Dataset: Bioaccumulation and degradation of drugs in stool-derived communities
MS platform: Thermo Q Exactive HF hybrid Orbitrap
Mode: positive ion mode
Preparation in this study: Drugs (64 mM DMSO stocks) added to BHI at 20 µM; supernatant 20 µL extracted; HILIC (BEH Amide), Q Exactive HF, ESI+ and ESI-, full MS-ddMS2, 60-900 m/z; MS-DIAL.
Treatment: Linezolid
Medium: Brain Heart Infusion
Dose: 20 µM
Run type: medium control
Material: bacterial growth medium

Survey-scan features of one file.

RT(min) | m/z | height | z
0.34 | 326.9204 | 2.6e6 | -
0.34 | 223.9885 | 2.1e6 | -
0.34 | 505.7497 | 1.9e6 | 1
0.34 | 303.9043 | 1.6e6 | -
0.34 | 364.7978 | 1.6e6 | -
0.34 | 407.8247 | 1.5e6 | -
0.34 | 405.8245 | 1.4e6 | -
0.34 | 72.9377 | 1.4e6 | -
0.34 | 180.1596 | 1.4e6 | -
0.34 | 145.9544 | 1.2e6 | -
0.34 | 128.9510 | 1.1e6 | -
0.34 | 286.8918 | 1.1e6 | -
0.34 | 161.9699 | 1.1e6 | -
0.34 | 291.8848 | 7.6e5 | -
0.34 | 314.8500 | 6.1e5 | -
0.34 | 108.5178 | 5.9e5 | -
0.34 | 334.8078 | 5.4e5 | -
0.34 | 70.0657 | 4.7e5 | -
0.34 | 177.9799 | 4.7e5 | -
0.34 | 304.9028 | 4.5e5 | -
0.34 | 98.9618 | 4.3e5 | -
0.34 | 111.0556 | 3.3e5 | -
0.35 | 181.9884 | 2.2e6 | -
0.35 | 142.9913 | 1.0e6 | -
0.35 | 332.9112 | 9.4e5 | -
0.35 | 433.8198 | 8.8e5 | -
0.35 | 377.8292 | 7.0e5 | -
0.35 | 355.8766 | 6.8e5 | -
0.35 | 125.9725 | 6.7e5 | -
0.35 | 400.8458 | 5.9e5 | -
0.35 | 143.9810 | 4.0e5 | -
0.36 | 140.9959 | 2.8e6 | -
0.36 | 692.3459 | 2.2e6 | 1
0.36 | 125.0712 | 1.9e6 | -
0.36 | 166.0977 | 1.8e6 | 1
0.36 | 708.5123 | 1.5e6 | 1
0.36 | 60.0450 | 1.4e6 | -
0.36 | 536.1659 | 1.2e6 | 1
0.36 | 188.9787 | 1.1e6 | -
0.36 | 327.9184 | 9.2e5 | -
0.36 | 313.9291 | 5.9e5 | -
0.36 | 107.5176 | 4.5e5 | -
0.36 | 160.9646 | 4.2e5 | -
0.36 | 146.9843 | 3.6e5 | -
0.36 | 680.4807 | 1.4e6 | 1
0.36 | 199.1887 | 1.1e6 | -
0.36 | 663.4543 | 9.1e5 | 1
0.36 | 129.9588 | 7.2e5 | -
0.36 | 65.4877 | 3.8e5 | -
0.36 | 565.5670 | 3.7e5 | -
0.36 | 419.3156 | 3.5e5 | -
0.36 | 449.8146 | 3.3e5 | -
0.37 | 119.0858 | 9.3e5 | -
0.37 | 107.0706 | 8.6e5 | -
0.37 | 149.0234 | 6.3e5 | -
0.37 | 279.1594 | 4.7e5 | -
0.37 | 91.0547 | 4.5e5 | -
0.37 | 366.3736 | 4.1e5 | -
0.38 | 200.9959 | 3.8e6 | -
0.38 | 605.3924 | 2.9e6 | 1
0.38 | 72.0813 | 1.9e6 | -
0.38 | 488.1943 | 1.4e6 | -
0.38 | 201.9912 | 1.0e6 | -
0.38 | 490.1919 | 8.5e5 | -
0.38 | 182.9759 | 7.8e5 | -
0.38 | 137.0002 | 7.8e5 | -
0.38 | 207.1243 | 5.3e5 | -
0.38 | 374.2537 | 5.2e5 | -
0.38 | 537.5358 | 3.2e5 | -
0.38 | 338.3421 | 2.5e6 | 1
0.38 | 87.0445 | 2.4e6 | -
0.38 | 205.1437 | 1.6e6 | -
0.38 | 358.2016 | 1.4e6 | -
0.38 | 207.1381 | 1.2e6 | -
0.38 | 367.2303 | 1.0e6 | -
0.38 | 586.4321 | 8.1e5 | -
0.38 | 460.3107 | 7.4e5 | -
0.38 | 602.4274 | 6.8e5 | -
0.38 | 158.1541 | 6.6e5 | -
0.38 | 135.0806 | 5.9e5 | -
0.38 | 585.4012 | 5.5e5 | -
0.38 | 230.1752 | 4.8e5 | -
0.39 | 559.1657 | 3.0e6 | 1
0.39 | 315.0908 | 2.2e6 | -
0.39 | 179.1544 | 2.1e6 | -
0.39 | 177.1123 | 1.1e6 | -
0.39 | 421.2517 | 8.7e5 | -
0.39 | 380.3373 | 8.0e5 | -
0.39 | 163.0755 | 7.9e5 | -
0.39 | 226.1803 | 6.6e5 | -
0.39 | 220.1698 | 6.3e5 | -
0.39 | 384.3476 | 4.7e5 | -
0.39 | 192.1385 | 3.6e5 | -
0.39 | 188.1283 | 3.6e5 | -
0.40 | 600.1924 | 2.5e6 | 1
0.40 | 375.1024 | 2.4e6 | -
0.40 | 130.0501 | 2.3e6 | -
0.40 | 359.3160 | 2.2e6 | -
0.40 | 454.2620 | 1.9e6 | -
0.40 | 213.1389 | 1.7e6 | -
0.40 | 500.2676 | 1.6e6 | -
0.40 | 592.3906 | 1.5e6 | -
0.40 | 248.1479 | 1.4e6 | -
0.40 | 213.9831 | 1.1e6 | -
0.40 | 393.2201 | 1.1e6 | -
0.40 | 239.1280 | 9.8e5 | -
0.40 | 147.1129 | 9.2e5 | -
0.40 | 199.9755 | 8.9e5 | -
0.40 | 217.1072 | 8.9e5 | -
0.40 | 165.1389 | 7.8e5 | -
0.40 | 140.1071 | 4.5e5 | -
0.40 | 131.9300 | 4.1e5 | -
0.40 | 172.9565 | 4.0e6 | -
0.40 | 331.2848 | 3.3e6 | 1
0.40 | 531.1345 | 3.2e6 | 1
0.40 | 572.1613 | 3.0e6 | 1
0.40 | 234.1323 | 2.2e6 | 2
0.40 | 426.2306 | 2.0e6 | -
0.40 | 472.2363 | 1.9e6 | -
0.40 | 135.0919 | 1.6e6 | -
0.40 | 250.1649 | 1.6e6 | -
0.40 | 369.2461 | 1.5e6 | -
0.40 | 226.0123 | 1.3e6 | -
0.40 | 174.9535 | 1.2e6 | -
0.40 | 64.0164 | 1.1e6 | -
0.40 | 175.1192 | 1.0e6 | -
0.40 | 178.1228 | 9.7e5 | -
0.40 | 151.1232 | 8.1e5 | -
0.40 | 285.0791 | 8.0e5 | -
0.40 | 376.3426 | 8.0e5 | -
0.40 | 313.2743 | 7.4e5 | -
0.40 | 341.9239 | 6.5e5 | -
0.40 | 228.0076 | 5.1e5 | -
0.40 | 136.0218 | 4.8e5 | -
0.41 | 355.2846 | 4.0e6 | -
0.41 | 373.2952 | 3.8e6 | -
0.41 | 395.2773 | 3.7e6 | -
0.41 | 222.1854 | 3.1e6 | -
0.41 | 311.1853 | 1.9e6 | -
0.41 | 225.1963 | 1.9e6 | -
0.41 | 401.2406 | 1.9e6 | -
0.41 | 348.3112 | 1.5e6 | -
0.41 | 150.0915 | 1.1e6 | -
0.41 | 164.1072 | 9.3e5 | -
0.41 | 306.2177 | 9.2e5 | -
0.42 | 171.1493 | 3.9e6 | -
0.42 | 73.0653 | 3.4e6 | -
0.42 | 151.0756 | 1.4e6 | -
0.42 | 229.1337 | 1.4e6 | -
0.42 | 228.1961 | 1.4e6 | -
0.42 | 119.0858 | 1.3e6 | -
0.42 | 146.0602 | 1.2e6 | -
0.42 | 133.0650 | 9.2e5 | -
0.42 | 236.1283 | 9.0e5 | -
0.42 | 209.1650 | 8.6e5 | -
0.42 | 116.1073 | 7.0e5 | -
0.42 | 186.1490 | 5.3e5 | -
0.42 | 115.0756 | 3.2e5 | -
0.42 | 181.1337 | 3.0e6 | -
0.42 | 207.1859 | 2.9e6 | -
0.42 | 135.1017 | 2.6e6 | -
0.42 | 231.0935 | 2.4e6 | -
0.42 | 138.0915 | 2.1e6 | -
0.42 | 170.1177 | 1.9e6 | -
0.42 | 368.1277 | 1.5e6 | -
0.42 | 184.1333 | 1.5e6 | -
0.42 | 242.2844 | 1.5e6 | -
0.42 | 339.9001 | 1.5e6 | -
0.42 | 422.3473 | 1.4e6 | -
0.42 | 336.4159 | 1.3e6 | -
0.42 | 102.0917 | 1.3e6 | -
0.42 | 195.1493 | 1.2e6 | -
0.42 | 267.1705 | 1.2e6 | -
0.42 | 317.2072 | 1.1e6 | -
0.42 | 218.1178 | 1.1e6 | -
0.42 | 194.1178 | 1.0e6 | -
0.42 | 191.1180 | 9.3e5 | -
0.42 | 251.1856 | 9.1e5 | -
0.42 | 305.2180 | 8.0e5 | -
0.42 | 148.0759 | 6.8e5 | -
0.42 | 148.0605 | 6.5e5 | -
0.42 | 89.0601 | 6.3e5 | -
0.42 | 301.1757 | 6.2e5 | -
0.42 | 242.1388 | 6.1e5 | -
0.42 | 243.1499 | 6.1e5 | -
0.42 | 200.1647 | 6.1e5 | -
0.42 | 222.1128 | 5.9e5 | -
0.42 | 198.1127 | 5.8e5 | -
0.42 | 237.1599 | 5.3e5 | -
0.42 | 97.0652 | 4.9e5 | -
0.42 | 185.0921 | 4.5e5 | -
0.42 | 382.1883 | 4.3e5 | -
0.42 | 172.1335 | 4.2e5 | -
0.42 | 194.0814 | 4.1e5 | -
0.42 | 162.0914 | 3.9e5 | -
0.43 | 180.1020 | 4.4e6 | 1
0.43 | 326.0858 | 4.0e6 | -
0.43 | 111.0205 | 3.0e6 | -
0.43 | 227.1755 | 3.0e6 | -
0.43 | 438.0763 | 2.9e6 | -
0.43 | 116.1437 | 2.9e6 | -
0.43 | 231.1126 | 2.8e6 | -
0.43 | 430.2006 | 2.6e6 | -
0.43 | 213.1599 | 2.6e6 | -
0.43 | 396.2038 | 2.6e6 | -
0.43 | 110.5221 | 2.5e6 | -
0.43 | 224.0119 | 2.5e6 | -
0.43 | 697.2773 | 2.5e6 | 1
0.43 | 326.9200 | 2.4e6 | -
0.43 | 210.1126 | 2.3e6 | -
0.43 | 95.0608 | 2.2e6 | -
0.43 | 84.7875 | 2.1e6 | -
0.43 | 393.1218 | 2.0e6 | -
0.43 | 356.2552 | 1.9e6 | -
0.43 | 207.1129 | 1.6e6 | -
0.43 | 274.2742 | 1.6e6 | -
0.43 | 167.0858 | 1.6e6 | -
0.43 | 285.8934 | 1.5e6 | -
0.43 | 359.8195 | 1.5e6 | -
0.43 | 166.0977 | 1.5e6 | -
0.43 | 84.7892 | 1.4e6 | -
0.43 | 179.1180 | 1.4e6 | -
0.43 | 130.1593 | 1.4e6 | -
0.43 | 328.0832 | 1.4e6 | -
0.43 | 166.1228 | 1.4e6 | -
0.43 | 193.1337 | 1.3e6 | -
0.43 | 83.0609 | 1.3e6 | -
0.43 | 182.1177 | 1.3e6 | -
0.43 | 215.9787 | 1.3e6 | -
0.43 | 196.1334 | 1.3e6 | -
0.43 | 354.1121 | 1.2e6 | -
0.43 | 169.9775 | 1.2e6 | -
0.43 | 301.2128 | 1.2e6 | -
0.43 | 112.0183 | 1.1e6 | -
0.43 | 230.1178 | 1.1e6 | -
0.43 | 196.0969 | 1.1e6 | -
0.43 | 342.1813 | 1.1e6 | -
0.43 | 219.1129 | 1.0e6 | -
0.43 | 173.0923 | 1.0e6 | -
0.43 | 261.1601 | 1.0e6 | -
0.43 | 405.8247 | 1.0e6 | -
0.43 | 140.0707 | 1.0e6 | -
0.43 | 327.9188 | 9.8e5 | -
0.43 | 241.0976 | 9.3e5 | -
0.43 | 223.1442 | 8.1e5 | -
0.43 | 311.0697 | 7.5e5 | -
0.43 | 208.0971 | 7.5e5 | -
0.43 | 179.0817 | 7.3e5 | -
0.43 | 196.0480 | 6.7e5 | -
0.43 | 160.0971 | 6.5e5 | -
0.43 | 237.1235 | 6.5e5 | -
0.43 | 350.0997 | 6.2e5 | -
0.43 | 505.7501 | 5.8e5 | -
0.43 | 223.1079 | 5.7e5 | -
0.43 | 182.9409 | 5.1e5 | -
0.43 | 246.1127 | 5.0e5 | -
0.43 | 185.9834 | 4.9e5 | -
0.43 | 200.0918 | 4.9e5 | -
0.43 | 181.9932 | 4.8e5 | -
0.43 | 343.0584 | 4.5e5 | -
0.43 | 176.0706 | 4.4e5 | -
0.43 | 221.1285 | 4.1e5 | -
0.43 | 187.0868 | 3.6e5 | -
0.44 | 305.8996 | 4.4e6 | -
0.44 | 386.0802 | 2.8e6 | 1
0.44 | 453.3075 | 1.7e6 | -
0.44 | 158.0813 | 1.5e6 | -
0.44 | 178.0863 | 1.4e6 | -
0.44 | 332.9110 | 1.3e6 | -
0.44 | 209.1286 | 1.1e6 | -
0.44 | 433.8191 | 1.1e6 | -
0.44 | 65.0061 | 1.1e6 | -
0.44 | 88.0761 | 1.1e6 | -
0.44 | 190.0863 | 9.9e5 | -
0.44 | 136.0759 | 8.1e5 | -
0.44 | 340.2233 | 7.6e5 | -
0.44 | 177.1023 | 6.8e5 | -
0.44 | 247.1442 | 6.7e5 | -
0.44 | 122.0603 | 6.5e5 | -
0.44 | 212.1416 | 6.3e5 | -
0.44 | 234.1600 | 5.9e5 | -
0.44 | 61.2815 | 5.9e5 | -
0.44 | 61.2824 | 5.5e5 | -
0.44 | 263.1392 | 4.8e5 | -
0.44 | 262.1643 | 4.2e5 | -
0.44 | 128.1072 | 4.0e5 | -
0.44 | 251.1392 | 3.8e5 | -
0.44 | 183.1129 | 3.1e6 | 1
0.44 | 133.1054 | 1.1e6 | -
0.44 | 311.1963 | 9.1e5 | -
0.44 | 303.9042 | 7.5e5 | -
0.44 | 186.1126 | 6.8e5 | -
0.44 | 427.1066 | 6.3e5 | -
0.44 | 169.0609 | 6.1e5 | -
0.44 | 358.1766 | 6.0e5 | -
0.44 | 146.0813 | 4.9e5 | -
0.44 | 175.0867 | 4.8e5 | -
0.44 | 189.1023 | 4.3e5 | -
0.44 | 126.0745 | 3.2e5 | -
0.45 | 370.0522 | 1.9e6 | -
0.45 | 133.0762 | 1.6e6 | -
0.45 | 300.1710 | 9.1e5 | -
0.45 | 192.1132 | 8.3e5 | -
0.45 | 107.0529 | 7.2e5 | -
0.45 | 285.1434 | 6.8e5 | -
0.45 | 160.0759 | 6.5e5 | -
0.45 | 127.0868 | 6.2e5 | -
0.45 | 126.0552 | 5.7e5 | -
0.45 | 91.0216 | 4.9e5 | -
0.45 | 146.0437 | 3.7e5 | -
0.45 | 329.0254 | 4.3e6 | 1
0.45 | 188.0931 | 2.2e6 | -
0.45 | 108.0811 | 1.8e6 | -
0.45 | 286.1554 | 7.1e5 | -
0.45 | 378.1049 | 6.6e5 | -
0.45 | 354.9322 | 4.3e5 | -
0.46 | 114.0916 | 4.5e6 | -
0.46 | 96.0447 | 3.0e6 | -
0.46 | 220.1446 | 3.0e6 | 1
0.46 | 124.0759 | 1.7e6 | -
0.46 | 130.0864 | 1.2e6 | -
0.46 | 140.1071 | 1.1e6 | -
0.46 | 61.0402 | 1.1e6 | -
0.46 | 202.1228 | 6.7e5 | -
0.46 | 427.0626 | 5.4e5 | -
0.46 | 268.0508 | 5.3e5 | -
0.46 | 240.1232 | 4.0e5 | -
0.46 | 324.0641 | 3.3e5 | -
0.47 | 162.0663 | 4.7e6 | 1
0.47 | 166.0864 | 3.9e6 | -
0.47 | 151.0867 | 1.8e6 | -
0.47 | 233.1035 | 1.6e6 | -
0.47 | 385.9260 | 1.5e6 | 1
0.47 | 201.9911 | 1.1e6 | -
0.47 | 379.1070 | 1.0e6 | -
0.47 | 172.9564 | 7.4e5 | -
0.47 | 198.1240 | 7.0e5 | -
0.47 | 120.0658 | 6.4e5 | -
0.47 | 147.0917 | 6.0e5 | -
0.47 | 336.0844 | 5.1e5 | -
0.47 | 360.0235 | 5.0e5 | -
0.47 | 150.0585 | 4.9e5 | -
0.47 | 190.1187 | 4.5e5 | -
0.47 | 155.1180 | 4.2e5 | -
0.47 | 274.0275 | 3.4e5 | -
0.47 | 258.0063 | 3.4e5 | -
0.47 | 239.9955 | 2.9e6 | -
0.47 | 281.0221 | 2.9e6 | 1
0.47 | 128.0708 | 2.4e6 | 1
0.47 | 326.0797 | 2.0e6 | 1
0.47 | 138.0551 | 1.7e6 | -
0.47 | 120.0446 | 1.7e6 | -
0.47 | 201.1234 | 1.1e6 | -
0.47 | 192.1020 | 8.8e5 | -
0.47 | 104.0709 | 7.6e5 | -
0.47 | 384.3474 | 5.6e5 | -
0.47 | 105.9543 | 4.8e5 | -
0.47 | 224.1282 | 4.5e5 | -
0.47 | 147.9838 | 4.2e5 | -
0.47 | 70.0657 | 4.2e5 | -
0.48 | 90.0554 | 3.4e6 | -
0.48 | 255.0766 | 2.6e6 | -
0.48 | 194.1290 | 1.5e6 | -
0.48 | 239.0114 | 5.7e5 | -
0.48 | 276.1235 | 5.2e5 | -
0.48 | 367.1066 | 5.2e5 | -
0.48 | 64.0163 | 4.3e5 | -
0.49 | 354.2388 | 1.3e6 | -
0.49 | 315.1915 | 1.1e6 | -
0.49 | 228.1231 | 8.7e5 | -
0.49 | 207.1243 | 4.3e5 | -
0.49 | 680.4800 | 3.8e5 | -
0.49 | 114.0665 | 3.3e5 | -
0.49 | 114.0552 | 2.1e6 | -
0.49 | 301.1759 | 1.5e6 | -
0.49 | 327.1917 | 8.7e5 | -
0.49 | 442.9837 | 5.0e5 | -
0.50 | 155.9743 | 1.3e6 | -
0.50 | 199.0012 | 1.0e6 | -
0.50 | 303.0427 | 8.4e5 | -
0.50 | 216.1596 | 6.7e5 | -
0.50 | 262.1075 | 4.3e5 | -
0.50 | 136.0217 | 3.4e5 | -
0.51 | 197.0009 | 3.8e6 | -
0.51 | 140.0900 | 2.5e6 | -
0.51 | 253.1549 | 9.8e5 | -
0.51 | 340.2233 | 8.6e5 | -
0.51 | 297.0533 | 7.1e5 | -
0.51 | 156.0656 | 5.4e5 | -
0.51 | 173.9849 | 4.6e5 | -
0.51 | 407.9468 | 4.6e5 | -
0.51 | 338.3420 | 3.5e5 | -
0.51 | 458.1377 | 3.5e5 | -
0.51 | 215.0849 | 1.2e6 | -
0.51 | 264.1597 | 5.4e5 | -
0.51 | 74.0606 | 4.8e5 | -
0.51 | 537.5355 | 3.3e5 | -
0.52 | 124.0871 | 3.5e6 | -
0.52 | 164.0707 | 2.6e6 | -
0.52 | 144.1020 | 2.2e6 | -
